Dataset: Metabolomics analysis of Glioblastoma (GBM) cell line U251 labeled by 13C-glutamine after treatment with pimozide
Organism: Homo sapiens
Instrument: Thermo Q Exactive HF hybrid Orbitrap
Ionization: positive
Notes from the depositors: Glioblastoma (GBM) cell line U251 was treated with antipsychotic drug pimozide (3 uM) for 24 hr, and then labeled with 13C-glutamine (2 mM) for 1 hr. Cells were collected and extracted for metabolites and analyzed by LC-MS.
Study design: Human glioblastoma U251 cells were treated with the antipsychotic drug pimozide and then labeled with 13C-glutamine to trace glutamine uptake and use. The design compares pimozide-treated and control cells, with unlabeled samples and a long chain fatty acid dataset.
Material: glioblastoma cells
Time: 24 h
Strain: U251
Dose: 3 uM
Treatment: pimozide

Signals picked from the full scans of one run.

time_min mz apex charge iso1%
12.23 621.441 1.6e5 - -
12.23 710.361 4.0e5 - -
12.24 827.920 1.3e6 3 130
12.24 710.075 9.1e5 - -
12.24 621.315 1.7e5 - -
12.24 709.932 1.0e6 - -
12.24 709.645 3.5e5 - -
12.24 832.083 2.8e5 - -
12.24 831.584 2.5e5 3 162
12.24 710.504 2.4e5 - -
12.24 709.789 6.4e5 - -
12.24 831.750 3.8e5 - -
12.24 115.075 3.7e5 - -
12.25 419.193 2.2e5 - -
12.25 228.099 3.1e5 - -
12.26 191.128 2.2e5 - -
12.27 419.188 1.9e5 1 24
12.31 129.138 1.2e6 1 9
12.31 419.194 1.8e5 - -
12.36 215.125 6.1e5 - -
12.36 377.228 2.1e5 - -
12.37 419.189 1.8e5 - -
12.41 190.090 5.2e5 1 10
12.41 217.107 2.9e5 - -
12.41 273.073 1.6e5 - -
12.41 252.144 1.8e5 - -
12.42 257.099 9.1e5 1 10
12.42 280.263 3.3e5 - -
12.44 296.258 2.9e5 - -
12.44 313.143 1.8e5 1 27
12.47 279.159 2.0e5 - -
12.48 823.426 2.4e5 2 78
12.48 823.593 3.1e5 2 52
12.48 392.227 1.8e5 - -
12.48 706.079 1.7e5 - -
12.48 282.279 7.7e5 - -
12.48 823.759 2.9e5 - -
12.48 706.222 1.8e5 - -
12.49 385.183 3.4e5 1 21
12.49 334.185 2.7e5 1 24
12.49 459.222 2.3e5 - -
12.49 401.179 2.1e5 - -
12.49 380.227 2.8e5 - -
12.49 396.222 2.0e5 - -
12.50 171.101 2.7e5 - -
12.50 131.070 1.8e5 - -
12.50 111.080 4.8e5 - -
12.50 262.165 4.7e5 - -
12.50 318.190 3.1e5 - -
12.50 141.091 2.9e5 - -
12.50 398.238 2.3e5 - -
12.50 431.193 2.2e5 - -
12.50 489.233 1.8e5 - -
12.50 97.065 7.7e5 - -
12.50 336.201 5.2e5 - -
12.50 403.194 4.5e5 1 22
12.50 341.156 4.0e5 1 17
12.50 290.159 3.8e5 1 19
12.50 359.167 3.5e5 1 17
12.50 101.060 3.3e5 - -
12.50 414.233 3.0e5 - -
12.50 415.194 2.9e5 - -
12.50 477.231 2.7e5 - -
12.50 274.164 2.5e5 - -
12.50 320.204 2.3e5 - -
12.50 149.023 2.3e5 - -
12.50 137.096 2.2e5 - -
12.50 365.227 2.1e5 - -
12.50 121.101 2.0e5 - -
12.50 433.207 2.0e5 - -
12.50 381.224 2.0e5 - -
12.50 366.210 1.9e5 1 32
12.50 393.223 1.9e5 - -
12.50 493.225 1.9e5 - -
12.50 287.147 1.9e5 - -
12.50 371.167 1.8e5 - -
12.50 348.200 1.7e5 - -
12.50 375.141 1.7e5 - -
12.50 447.160 1.7e5 - -
12.50 391.284 6.5e5 - -
12.50 292.175 3.3e5 - -
12.50 373.125 3.1e5 1 17
12.50 113.060 2.8e5 - -
12.50 153.091 2.7e5 - -
12.50 227.127 2.7e5 - -
12.50 306.191 2.5e5 - -
12.50 410.238 2.4e5 1 29
12.50 371.315 2.0e5 - -
12.50 338.217 2.0e5 - -
12.51 304.175 2.3e5 - -
12.51 183.101 4.8e5 - -
12.51 357.151 4.7e5 - -
12.51 352.196 4.5e5 1 22
12.51 109.101 2.6e5 - -
12.51 181.122 1.8e5 - -
12.51 340.196 4.2e5 1 25
12.51 172.133 3.8e5 - -
12.51 354.212 2.8e5 - -
12.51 426.234 2.0e5 - -
12.51 329.156 8.0e5 - -
12.51 278.159 5.2e5 - -
12.51 95.085 3.4e5 - -
12.51 260.149 2.9e5 - -
12.51 785.764 2.5e5 3 102
12.51 343.172 2.1e5 - -
12.52 419.192 4.3e5 - -
12.52 324.202 3.0e5 - -
12.52 170.117 2.1e5 - -
12.52 245.138 1.6e5 - -
12.52 345.151 9.9e5 1 17
12.52 435.161 2.9e5 - -
12.52 266.160 2.4e5 - -
12.52 297.130 2.3e5 - -
12.52 155.106 2.3e5 - -
12.52 392.287 1.6e5 - -
12.52 361.125 5.6e5 1 16
12.52 283.115 5.1e5 1 15
12.52 99.044 4.1e5 - -
12.52 109.065 2.8e5 - -
12.52 139.075 2.6e5 - -
12.52 188.128 2.4e5 - -
12.52 248.149 2.2e5 - -
12.52 169.086 8.2e5 1 13
12.52 441.297 4.5e5 - -
12.52 477.368 2.5e5 - -
12.52 303.141 1.8e5 - -
12.52 276.180 1.7e5 - -
12.53 271.115 9.3e5 - -
12.53 280.175 2.6e5 - -
12.53 210.110 2.2e5 - -
12.53 295.114 1.8e5 - -
12.54 285.130 4.4e5 - -
12.54 239.126 3.4e5 - -
12.57 144.982 2.6e5 - -
12.57 663.452 9.0e5 1 43
12.57 721.504 7.6e5 1 52
12.57 686.435 1.6e5 - -
12.60 685.432 3.6e5 - -
12.60 271.079 2.5e5 - -
12.60 377.145 2.2e5 - -
12.60 694.492 2.1e5 1 47
12.62 210.170 9.2e5 - -
12.62 194.146 2.9e5 - -
12.62 117.091 2.7e5 - -
12.64 272.185 3.1e5 1 15
12.66 402.233 1.7e5 1 31
12.67 234.133 1.7e5 - -
12.68 267.120 4.1e5 1 13
12.69 239.089 1.8e5 - -
12.70 262.128 1.9e5 - -
12.71 284.110 2.6e5 1 18
12.72 268.175 7.4e5 1 13
12.78 328.196 8.3e5 1 17
12.79 209.078 2.4e5 - -
12.80 282.191 1.1e6 1 14
12.86 254.102 4.9e5 1 14
12.86 298.186 5.1e5 1 14
12.86 276.084 3.9e5 1 15
12.87 232.154 2.2e5 - -
12.92 155.974 3.5e5 - -
12.96 74.096 2.6e5 - -
13.00 184.169 3.1e5 - -
13.05 276.180 1.9e5 1 19
13.05 566.804 1.6e5 - -
13.05 566.303 3.0e5 - -
13.05 243.206 2.7e5 1 14
13.06 245.138 1.7e5 - -
13.07 267.120 5.0e5 - -
13.07 340.259 4.8e5 1 22
13.07 262.165 2.9e5 1 13
13.12 74.096 2.6e5 - -
13.16 199.094 2.2e5 - -
13.17 211.095 2.6e5 - -
13.18 268.139 1.8e5 - -
13.19 74.060 2.2e5 - -
13.21 74.096 2.5e5 - -
13.22 304.175 2.2e5 1 17
13.24 290.159 4.3e5 - -
13.24 295.115 4.0e5 - -
13.26 256.154 2.3e5 1 15
13.26 209.078 3.4e5 - -
13.26 142.122 5.9e5 1 9
13.26 204.123 2.2e5 1 10
13.27 226.084 2.4e5 - -
13.27 107.085 1.6e5 - -
13.27 219.170 2.0e5 - -
13.27 125.096 1.8e5 - -
13.27 124.112 3.1e5 1 10
13.27 153.091 3.0e5 - -
13.27 74.096 2.6e5 - -
13.27 69.045 2.5e5 - -
13.27 74.060 2.3e5 - -
13.27 224.074 3.5e5 1 16
13.27 189.131 1.7e5 - -
13.28 114.066 2.4e5 - -
13.31 155.106 2.2e5 1 12
13.31 253.141 4.6e5 1 13
13.33 372.222 3.5e5 1 17
13.35 476.306 1.0e6 1 24
13.35 74.096 2.6e5 - -
13.36 74.060 2.4e5 - -
13.37 312.201 4.8e5 1 16
13.37 269.136 2.5e5 1 15
13.39 199.130 2.7e5 - -
13.40 233.149 2.9e5 - -
13.42 213.112 3.4e5 1 12
13.43 215.139 6.9e5 1 11
13.43 255.132 3.2e5 - -
13.43 342.211 2.4e5 1 19
13.46 74.096 2.5e5 - -
13.46 69.045 2.5e5 - -
13.50 69.045 2.4e5 - -
13.53 185.117 2.1e5 - -
13.54 80.948 2.3e5 - -
13.54 326.217 1.9e5 1 19
13.57 340.196 4.5e5 1 16
13.58 260.149 2.8e5 - -
13.59 69.045 2.5e5 - -
13.62 271.115 4.8e5 - -
13.63 69.045 2.6e5 - -
13.66 295.114 2.0e5 1 15
13.66 283.115 2.4e5 - -
13.67 290.159 2.7e5 1 15
13.67 278.159 1.7e5 - -
13.67 313.161 1.6e5 1 17
13.67 170.096 1.9e5 - -
13.68 520.332 7.3e5 1 27
13.69 276.126 2.4e5 1 13
13.71 139.075 2.8e5 - -
13.72 80.948 2.3e5 - -
13.77 263.084 8.2e5 1 15
13.78 80.948 2.3e5 - -
13.79 69.045 2.5e5 - -
13.79 416.248 1.7e5 1 20
13.83 209.117 2.1e5 - -
13.84 172.133 3.5e5 - -
13.85 481.258 2.1e5 2 50
13.86 283.151 1.9e5 - -
13.86 241.143 1.7e5 - -
13.87 241.068 2.4e5 1 10
13.90 69.045 2.6e5 - -
13.91 457.138 3.7e5 1 22
13.91 462.155 2.5e5 1 17
13.97 288.180 2.5e5 1 16
13.98 80.948 2.6e5 - -
14.00 564.358 5.7e5 1 27
14.00 313.162 2.3e5 1 15
14.00 283.151 1.9e5 1 14
14.00 283.115 2.5e5 1 16
14.01 278.159 2.2e5 - -
14.02 462.155 2.5e5 1 18
14.02 457.138 3.8e5 - -
14.03 69.045 2.7e5 - -
14.03 74.096 2.7e5 - -
14.04 155.085 1.9e5 1 13
14.04 341.156 1.8e5 1 16
14.07 80.948 2.6e5 - -
14.08 69.045 2.7e5 - -
14.09 237.148 3.1e5 - -
14.10 188.128 4.8e5 1 11
14.10 200.128 4.9e5 - -
14.10 184.105 1.7e5 - -
14.11 69.045 2.6e5 - -
14.11 271.115 5.6e5 1 12
14.11 123.080 1.1e6 1 8
14.12 153.091 3.9e5 - -
14.12 111.080 6.9e5 - -
14.12 171.101 4.8e5 - -
14.12 125.096 1.8e5 - -
14.13 260.185 2.3e5 1 16
14.13 453.343 6.1e5 1 28
14.13 121.101 4.1e5 - -
14.13 230.138 2.1e5 1 13
14.15 69.045 2.7e5 - -
14.16 95.085 3.7e5 1 9
14.16 69.045 2.7e5 - -
14.19 69.045 2.6e5 - -
14.20 237.110 1.7e5 1 12
14.20 232.154 2.8e5 1 10
14.22 295.151 3.2e5 1 14
14.24 69.070 1.9e5 - -
14.25 213.146 4.2e5 - -
14.28 288.180 1.8e5 1 17
14.29 608.385 3.1e5 1 29
14.44 355.219 1.8e5 2 35
14.45 249.169 2.5e5 1 13
14.50 109.101 4.3e5 1 8
14.55 652.410 2.3e5 1 29
14.55 179.063 4.2e5 1 11
14.55 202.144 4.0e5 1 12
14.55 335.222 2.6e5 2 30
14.55 185.117 2.1e5 - -
14.56 167.106 4.6e5 - -
14.57 288.180 2.3e5 - -
14.59 69.045 2.9e5 - -
14.59 272.149 4.3e5 1 13
14.60 260.149 2.0e5 - -
14.61 74.060 3.0e5 - -
14.62 234.133 1.3e6 1 11
14.62 239.089 1.2e6 1 12
14.62 285.130 2.7e5 - -
14.62 258.169 2.3e5 1 17
14.62 173.080 3.9e5 - -
14.63 80.948 2.8e5 - -
14.63 280.151 2.2e5 - -
14.63 273.167 7.3e5 - -
14.63 268.212 2.6e5 1 15
14.63 225.110 2.0e5 - -
14.65 74.096 2.7e5 - -
14.66 251.126 2.3e5 - -
14.67 211.133 7.1e5 1 15
14.68 229.143 3.2e5 - -
14.68 313.162 2.2e5 - -
14.68 377.232 4.4e5 2 38
14.68 246.170 6.8e5 1 13
14.70 69.045 2.7e5 - -
14.72 271.115 5.1e5 - -
14.75 249.144 2.4e5 - -
14.75 166.086 2.1e5 - -
14.78 272.149 5.1e5 - -
14.79 224.126 8.9e5 1 11
14.79 184.133 7.8e5 1 11
14.79 202.144 5.4e5 1 12
14.79 238.165 2.8e5 1 14
14.79 357.235 8.7e5 2 33
14.79 221.138 3.5e5 - -
14.79 69.045 2.8e5 - -
14.82 173.071 2.6e5 1 14
14.87 262.165 1.9e5 1 16
14.87 285.130 4.9e5 1 13
14.88 218.138 2.8e5 - -
14.89 139.075 2.5e5 - -
14.89 199.096 1.9e5 - -
14.91 399.245 5.6e5 2 39
14.92 575.285 7.3e5 1 30
14.92 592.311 2.8e5 1 28
14.94 223.094 2.6e5 1 11
14.96 74.096 2.7e5 - -
14.99 286.164 2.5e5 - -
15.00 125.096 1.7e5 - -
15.00 329.156 4.5e5 - -
15.01 167.106 3.5e5 - -
15.02 379.248 9.3e5 2 38
15.03 269.137 3.7e5 - -
15.08 69.045 2.7e5 - -
15.10 223.130 1.9e5 - -
15.12 421.258 5.6e5 2 40
15.13 74.096 2.6e5 - -
15.13 227.127 2.2e5 - -
15.19 185.115 7.2e5 1 8
15.19 355.062 5.1e5 1 22
15.19 239.127 1.7e5 - -
15.19 180.159 1.3e6 - -
15.19 107.070 5.6e5 - -
15.19 164.136 4.9e5 1 9
15.20 279.120 4.1e5 1 13
15.20 288.180 1.8e5 - -
15.20 69.045 2.7e5 - -
15.20 89.059 2.5e5 - -
15.21 313.161 2.8e5 - -
15.22 74.096 2.6e5 - -
15.23 401.261 7.0e5 2 39
15.26 261.073 4.4e5 - -
15.28 272.040 6.1e5 1 15
15.28 294.022 3.9e5 1 14
15.30 345.151 4.0e5 - -
15.30 769.144 1.9e5 - -
15.31 857.562 4.2e5 - -
15.31 779.785 3.7e5 - -
15.31 714.638 3.5e5 - -
15.31 779.330 3.4e5 - -
15.31 714.721 3.0e5 - -
15.31 857.161 2.1e5 2 134
15.31 779.512 5.2e5 - -
15.31 779.694 4.7e5 - -
15.31 443.271 4.2e5 1 18
15.31 779.421 4.1e5 - -
15.31 257.042 3.5e5 - -
15.31 857.261 3.1e5 2 77
15.31 714.805 2.9e5 - -
15.31 769.053 2.0e5 - -
15.31 769.326 1.8e5 - -
15.31 857.362 4.0e5 - -
15.31 714.554 2.7e5 3 85
15.31 219.086 2.1e5 - -
15.32 241.068 1.1e6 - -
15.32 160.068 3.8e5 - -
15.32 779.876 2.5e5 - -
15.32 443.773 2.0e5 - -
15.32 714.471 1.8e5 2 86
15.32 779.603 5.1e5 - -
15.32 857.462 4.1e5 - -
15.32 238.117 2.3e5 - -
15.32 845.957 1.7e5 - -
15.33 243.087 4.0e5 1 15
15.33 265.069 3.8e5 - -
15.34 219.137 2.8e5 1 15
15.37 244.154 4.9e5 1 17
15.39 256.154 1.7e5 1 15
15.40 540.303 1.0e6 2 59
